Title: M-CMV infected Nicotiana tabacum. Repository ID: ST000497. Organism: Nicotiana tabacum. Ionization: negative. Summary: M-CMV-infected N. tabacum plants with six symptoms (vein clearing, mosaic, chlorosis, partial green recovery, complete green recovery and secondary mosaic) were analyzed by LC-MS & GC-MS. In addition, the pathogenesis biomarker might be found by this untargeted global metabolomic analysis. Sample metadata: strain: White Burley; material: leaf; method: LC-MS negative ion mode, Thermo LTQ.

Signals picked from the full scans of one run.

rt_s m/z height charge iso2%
40 859.8 2.5e3 - -
40 658.1 2.5e3 - -
40 810.7 2.4e3 - -
40 866.7 2.4e3 - -
40 305.1 2.2e3 - -
40 865.8 2.2e3 - -
40 858.6 2.2e3 - -
40 887.7 2.0e3 - -
40 953.6 1.9e3 - -
40 802.2 1.9e3 - -
40 750.7 1.8e3 - -
40 936.6 1.8e3 - -
40 776.8 1.5e3 - -
41 378.0 4.9e3 - -
41 148.1 4.9e3 - -
41 590.1 4.7e3 - -
41 606.1 4.5e3 - -
41 83.1 4.2e3 - -
41 270.1 4.1e3 - -
41 395.1 3.7e3 - -
41 759.0 3.2e3 - -
41 622.0 3.2e3 - -
41 434.0 3.0e3 - -
41 344.1 3.0e3 - -
41 757.8 3.0e3 - -
41 793.9 2.8e3 - -
41 569.0 2.7e3 - -
41 798.9 2.5e3 - -
41 289.0 2.5e3 - -
41 920.4 2.3e3 - -
41 840.7 2.1e3 - -
41 313.0 2.1e3 - -
41 895.5 2.0e3 - -
41 976.8 2.0e3 - -
41 890.7 2.0e3 - -
41 752.5 1.9e3 - -
41 889.9 1.7e3 - -
41 390.0 1.6e3 - -
41 579.7 1.5e3 - -
41 670.3 1.3e3 - -
41 605.2 3.9e3 - -
41 697.0 3.7e3 - -
41 584.1 3.7e3 - -
41 116.2 3.7e3 - -
41 591.1 3.4e3 - -
41 636.0 3.4e3 - -
41 107.1 3.1e3 - -
41 470.9 2.9e3 - -
41 220.1 2.9e3 - -
41 687.8 2.7e3 - -
41 792.8 2.6e3 - -
41 150.1 2.6e3 - -
41 567.0 2.5e3 - -
41 830.9 2.5e3 - -
41 474.0 2.4e3 - -
41 508.0 2.4e3 - -
41 465.0 2.4e3 - -
41 431.1 2.2e3 - -
41 174.2 2.2e3 - -
41 464.0 1.3e3 - -
42 177.1 4.3e3 - -
42 274.9 3.8e3 - -
42 272.1 3.2e3 - -
42 480.9 2.6e3 - -
42 382.0 2.6e3 - -
42 644.2 2.1e3 - -
42 307.1 1.9e3 - -
42 562.0 1.7e3 - -
42 278.1 4.4e3 - -
42 318.2 3.8e3 - -
42 400.1 2.4e3 - -
42 425.0 2.2e3 - -
42 480.1 2.1e3 - -
42 503.0 2.0e3 - -
42 604.2 2.0e3 - -
42 715.3 1.8e3 - -
42 106.1 1.8e3 - -
42 206.3 1.7e3 - -
42 202.1 1.6e3 - -
42 514.0 1.6e3 - -
42 352.1 1.5e3 - -
42 483.1 1.4e3 - -
42 557.7 1.1e3 - -
43 208.0 4.9e3 - -
43 98.2 4.7e3 - -
43 418.9 4.5e3 - -
43 159.1 3.9e3 - -
43 364.1 3.9e3 - -
43 205.1 3.4e3 - -
43 276.9 3.1e3 - -
43 315.0 2.8e3 - -
43 662.8 2.5e3 - -
43 421.0 2.0e3 - -
43 338.1 2.0e3 - -
43 501.1 2.0e3 - -
43 429.0 1.9e3 - -
43 139.1 1.8e3 - -
43 521.9 1.7e3 - -
43 336.1 1.7e3 - -
43 340.0 1.7e3 - -
